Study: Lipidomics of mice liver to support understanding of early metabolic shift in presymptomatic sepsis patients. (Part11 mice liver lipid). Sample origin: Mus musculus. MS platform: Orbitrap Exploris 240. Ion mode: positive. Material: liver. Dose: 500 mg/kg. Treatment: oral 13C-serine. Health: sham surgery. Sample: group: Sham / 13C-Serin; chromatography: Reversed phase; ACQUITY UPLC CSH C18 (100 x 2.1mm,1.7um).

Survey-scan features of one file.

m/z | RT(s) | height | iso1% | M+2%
1072.236 | 784 | 5.6e5 | - | -
714.603 | 784 | 5.2e5 | - | -
1086.249 | 784 | 2.8e5 | - | -
864.645 | 784 | 2.3e5 | - | -
285.221 | 784 | 2.3e5 | - | -
686.572 | 785 | 1.9e6 | 48 | -
908.238 | 785 | 1.5e6 | 72 | 64
1048.201 | 785 | 8.8e5 | 43 | -
1088.249 | 785 | 2.8e5 | 75 | -
1162.287 | 785 | 2.4e5 | - | -
730.575 | 785 | 3.7e5 | 72 | -
682.579 | 785 | 3.5e5 | - | -
879.158 | 785 | 2.8e5 | - | -
687.506 | 785 | 2.1e5 | - | -
708.366 | 785 | 2.0e5 | - | -
745.454 | 786 | 1.0e6 | 42 | -
654.548 | 786 | 6.9e5 | - | -
750.552 | 786 | 5.0e5 | - | -
611.594 | 786 | 4.5e5 | - | -
774.565 | 786 | 4.3e5 | - | -
816.638 | 786 | 3.0e5 | - | -
696.595 | 786 | 3.0e5 | - | -
1164.286 | 786 | 2.7e5 | - | -
786.602 | 786 | 2.6e5 | - | -
636.482 | 786 | 2.5e5 | - | -
408.368 | 786 | 2.5e5 | - | -
236.168 | 786 | 2.5e5 | - | -
814.444 | 786 | 2.4e5 | - | -
677.466 | 787 | 1.9e6 | 49 | 13
1192.316 | 787 | 9.7e5 | 74 | 42
338.277 | 787 | 9.7e5 | - | -
794.582 | 787 | 7.2e5 | - | -
1254.188 | 787 | 4.5e5 | 100 | -
673.455 | 787 | 4.1e5 | - | -
1058.257 | 787 | 3.9e5 | - | -
1067.794 | 787 | 3.5e5 | - | -
1224.980 | 787 | 3.3e5 | - | -
1139.251 | 787 | 3.3e5 | - | -
468.389 | 787 | 3.2e5 | - | -
350.254 | 787 | 2.7e5 | - | -
632.439 | 787 | 2.6e5 | - | -
663.483 | 787 | 2.2e5 | - | -
834.256 | 787 | 1.0e6 | 83 | 70
683.483 | 787 | 9.2e5 | 57 | -
802.284 | 787 | 9.1e5 | - | -
300.145 | 787 | 6.5e5 | - | -
624.557 | 787 | 6.1e5 | - | -
709.515 | 787 | 5.8e5 | - | -
659.503 | 787 | 5.4e5 | - | -
263.237 | 787 | 5.3e5 | - | -
753.055 | 787 | 5.0e5 | - | -
661.490 | 787 | 4.9e5 | - | -
1060.253 | 787 | 3.4e5 | - | -
730.536 | 787 | 3.4e5 | - | -
992.737 | 787 | 3.3e5 | - | -
700.473 | 787 | 3.1e5 | - | -
782.573 | 787 | 3.0e5 | - | -
653.556 | 787 | 2.9e5 | - | -
602.448 | 787 | 2.7e5 | - | -
426.343 | 787 | 1.9e5 | - | -
651.145 | 788 | 1.1e6 | 57 | 40
371.240 | 788 | 5.0e5 | - | -
804.282 | 788 | 4.6e5 | - | -
741.543 | 788 | 4.1e5 | - | -
776.572 | 788 | 4.0e5 | - | -
331.248 | 788 | 2.8e5 | - | -
424.363 | 788 | 2.5e5 | - | -
807.424 | 788 | 2.4e5 | - | -
470.369 | 788 | 2.0e5 | - | -
760.225 | 789 | 1.9e6 | 41 | -
1253.282 | 789 | 7.5e5 | - | -
784.575 | 789 | 7.0e5 | - | -
768.558 | 789 | 5.2e5 | - | -
1001.287 | 789 | 4.8e5 | - | -
614.484 | 789 | 3.9e5 | - | -
1234.018 | 790 | 2.0e6 | - | -
1113.334 | 791 | 2.6e6 | - | -
359.029 | 791 | 2.4e6 | - | -
268.979 | 791 | 2.3e6 | - | -
722.529 | 791 | 2.2e6 | - | -
796.460 | 791 | 1.6e6 | - | -
799.587 | 791 | 1.4e6 | - | -
807.594 | 791 | 1.3e6 | - | -
796.210 | 791 | 1.3e6 | - | -
748.548 | 791 | 1.3e6 | - | -
716.524 | 791 | 1.1e6 | - | -
999.290 | 791 | 9.3e5 | - | -
355.070 | 791 | 2.6e6 | - | -
743.545 | 791 | 2.5e6 | - | -
798.085 | 791 | 2.2e6 | - | -
285.010 | 791 | 1.8e6 | - | -
823.604 | 791 | 1.5e6 | - | -
758.058 | 791 | 1.3e6 | - | -
1190.315 | 791 | 1.3e6 | - | -
268.581 | 791 | 1.2e6 | - | -
714.525 | 791 | 1.2e6 | - | -
268.081 | 791 | 1.2e6 | - | -
227.448 | 791 | 1.1e6 | - | -
745.548 | 791 | 1.0e6 | - | -
299.062 | 792 | 2.6e6 | - | -
